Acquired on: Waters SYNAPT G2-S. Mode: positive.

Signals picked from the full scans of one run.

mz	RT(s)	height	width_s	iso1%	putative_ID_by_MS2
504.3427	779	5.5e5	12	25
544.3352	779	3.7e5	12	24
339.2885	779	2.3e5	17	-
462.2962	779	2.3e5	17	-
104.1074	779	1.7e5	26	5
502.2886	779	4.9e4	17	27
485.2617	779	4.3e4	12	-
482.3584	783	1.0e6	12	-	C24H53NO6P+
546.2801	783	2.6e5	16	26
560.3086	783	8.0e4	16	-
528.2695	783	6.8e4	16	26
732.5471	783	6.4e4	34	41
568.2620	783	5.3e4	16	-
361.2725	783	3.7e4	16	-
480.3420	783	3.1e4	12	-
441.2378	783	2.5e4	16	-
285.2206	783	2.4e4	16	-
287.2359	783	1.5e4	16	-
522.2806	783	1.3e4	12	-
526.3119	783	1.1e4	39	-
548.3685	788	1.4e6	14	-
764.5187	788	1.5e5	39	45	PE 38:6, C43H74NO8P [M+H]+
586.3241	788	5.6e4	21	-
623.5005	788	4.0e4	43	44
786.5004	788	2.2e4	39	-
510.3534	791	3.4e6	14	26
508.3740	791	4.8e5	18	-
532.3353	791	4.2e5	14	24
445.2867	791	1.2e4	18	-
536.3691	796	1.5e5	14	28	LPC 19:1, C27H54NO7P [M+H]+
790.5341	796	6.1e4	30	47
730.5345	796	3.2e4	30	45
649.5163	796	1.4e4	30	49
758.5657	800	1.9e6	30	43	C42H81NO8P+
341.3040	800	1.0e6	21	20
782.5636	800	4.8e5	25	38
756.5500	800	4.0e5	26	43
796.5218	800	2.1e5	21	43
786.5933	800	1.1e5	30	33
802.5321	800	6.8e4	26	46
820.5226	800	4.8e4	21	45
794.5066	800	3.7e4	21	50
823.5404	800	2.0e4	18	62
602.4248	800	1.9e4	14	-
624.9404	800	1.5e4	21	-
812.5157	800	1.5e4	30	51
799.5266	800	1.2e4	18	-
542.3200	800	1.0e4	30	-
787.5044	800	1.0e4	39	-
546.3507	805	1.4e6	21	26	C26H54NNaO7P+
780.5481	805	1.1e6	21	43
303.2311	805	3.5e5	21	-
804.5471	805	2.0e5	18	43
778.5319	805	1.8e5	21	43
285.2203	805	1.2e5	16	21
267.2100	805	4.3e4	16	-
721.4739	805	3.2e4	18	-
834.5976	805	2.7e4	16	-
754.5316	805	1.4e4	30	-
848.5307	805	1.1e4	34	-
482.3224	809	1.7e6	18	23
464.3116	809	6.8e5	18	23
184.0732	809	3.0e5	25	-	C5H15NO4P+
504.3040	809	3.0e5	18	23
562.3245	809	2.7e5	21	-
310.3094	809	6.4e4	25	-
746.5586	809	2.1e4	21	44
790.5845	809	2.1e4	18	40
702.5322	809	1.7e4	21	36
524.3696	813	8.1e6	16	44	LPC 18:0, C26H54NO7P [M+H]+
506.3585	813	4.1e5	12	26
104.1073	813	1.2e5	16	-
627.4678	813	2.7e4	16	33
508.3371	813	2.0e4	21	-
525.4103	813	1.7e4	16	-
614.4811	813	1.7e4	16	39
526.4270	813	1.5e4	21	-
658.5066	813	1.5e4	21	-
814.5186	813	1.3e4	16	-
570.4544	813	1.3e4	21	35
550.3843	818	4.3e5	14	29	LPC 20:1, C28H56NO7P [M+H]+
572.3658	818	1.2e5	18	29
588.3402	818	3.4e4	18	-
175.1480	818	1.5e4	43	-
241.1943	818	1.1e4	30	-
550.6260	821	3.1e4	18	44
651.4393	821	2.1e4	13	-
672.4181	821	1.5e4	21	-
269.2257	826	5.1e5	18	-	C20H29+
145.1011	826	1.6e4	38	-
159.1169	826	1.5e4	39	-
119.0858	826	1.1e4	51	-
563.2626	826	1.0e4	14	-
828.5471	830	5.6e6	18	50
806.5651	830	5.4e6	39	50
780.5472	830	1.7e6	18	44
844.5214	830	1.0e6	21	45
832.5799	830	7.4e5	43	46	PC 40:7, C48H82NO8P [M+H]+
778.5331	830	3.5e5	48	43
796.5210	830	2.6e5	21	41
769.4738	830	2.1e5	18	46
800.5160	830	1.4e5	18	44	C44H76NNaO8P+
560.3659	830	9.2e4	18	29
802.5300	830	6.0e4	21	-
848.5477	830	5.2e4	48	41
721.4740	830	4.8e4	18	41
518.3193	830	4.5e4	18	-
645.4814	830	4.3e4	18	46
794.5066	830	3.9e4	48	-
795.4974	830	3.7e4	21	-
785.4483	830	3.6e4	25	46
752.5174	830	2.3e4	25	37
702.4641	830	2.2e4	18	-
774.5023	830	1.9e4	30	-
821.5279	830	1.8e4	21	-
544.3350	830	1.6e4	21	-
794.5621	830	1.5e4	73	47
680.4823	830	1.5e4	13	-
788.6042	830	1.4e4	125	-
824.5667	830	1.3e4	26	28
737.4483	830	1.0e4	21	32
810.5951	835	1.9e5	60	-	PC 38:4, C46H84NO8P [M+H]+
610.1807	835	1.6e4	21	61
814.5304	835	1.6e4	25	53
706.4978	835	1.4e4	13	-
313.2730	835	1.2e4	16	-
762.5028	839	7.7e4	21	44
790.5205	839	5.6e4	12	45
510.3892	839	3.1e4	30	27
784.4843	839	2.6e4	21	43
812.5027	839	2.2e4	12	43
621.4842	839	2.2e4	21	45
538.3839	843	1.2e5	34	26	LPC 19:0, C27H56NO7P [M+H]+
816.5360	843	4.0e4	18	47
748.5078	843	1.3e4	21	50
684.1993	848	7.5e4	30	63
283.2623	848	1.2e4	30	-
643.2819	851	1.2e5	48	31
603.2900	851	1.2e5	48	30
811.5993	851	8.5e4	60	50
361.2721	851	3.9e4	51	26
659.2560	851	2.7e4	51	32
621.2994	851	1.7e4	56	36
665.2635	851	1.6e4	48	31
585.2789	851	1.5e4	51	34
678.4659	851	1.1e4	25	-
826.5312	857	7.6e5	18	47
785.5829	857	1.9e5	90	-
776.5160	857	5.8e4	21	50
788.5173	857	5.7e4	34	49
801.5187	857	5.5e4	18	-
823.5418	857	4.5e4	34	20
767.4590	857	2.7e4	30	54
810.5015	857	2.5e4	21	47
816.4896	857	2.4e4	26	72
818.5608	857	2.0e4	18	47
796.5804	857	1.9e4	43	59
532.3705	857	1.5e4	13	-
747.4888	857	1.5e4	21	-
577.3470	857	1.2e4	18	-
771.4864	857	1.2e4	30	-
750.5008	857	1.2e4	18	32
700.4500	857	1.1e4	26	-
842.5052	860	1.5e5	30	47
843.5767	860	1.5e4	39	71
792.4891	860	1.4e4	34	-
774.5584	860	1.2e4	34	-
755.5315	865	2.1e5	16	-
740.5186	865	1.5e5	21	44
733.5141	865	9.3e4	12	-
599.5001	865	5.7e4	21	41
579.2665	865	5.0e4	26	31
385.2720	865	3.7e4	39	28
539.2745	865	3.1e4	26	28
778.4732	865	2.0e4	12	51
521.2638	865	1.9e4	26	31
557.2847	865	1.5e4	26	30
595.2402	865	1.3e4	26	32
689.4880	869	2.4e5	30	-
766.5340	869	1.3e5	21	47
711.5010	869	9.9e4	18	-
284.2939	869	6.0e4	26	-
625.5148	869	3.8e4	21	41
804.4924	869	1.6e4	21	52
279.0924	869	1.5e4	143	-
281.0504	869	1.3e4	21	-
744.5499	873	3.7e4	39	50
830.5647	878	1.2e6	42	50
738.5029	878	3.9e4	14	48
770.5650	878	2.7e4	35	52
849.5022	878	2.3e4	64	-
831.4940	878	2.0e4	81	62
793.4777	878	1.6e4	56	40
760.4872	878	1.5e4	25	-
597.4841	878	1.4e4	21	-
434.2343	882	2.3e4	18	24
731.4115	882	1.2e4	12	-
675.3498	882	1.2e4	12	-
619.2849	882	1.2e4	21	-
563.2248	882	1.1e4	12	-
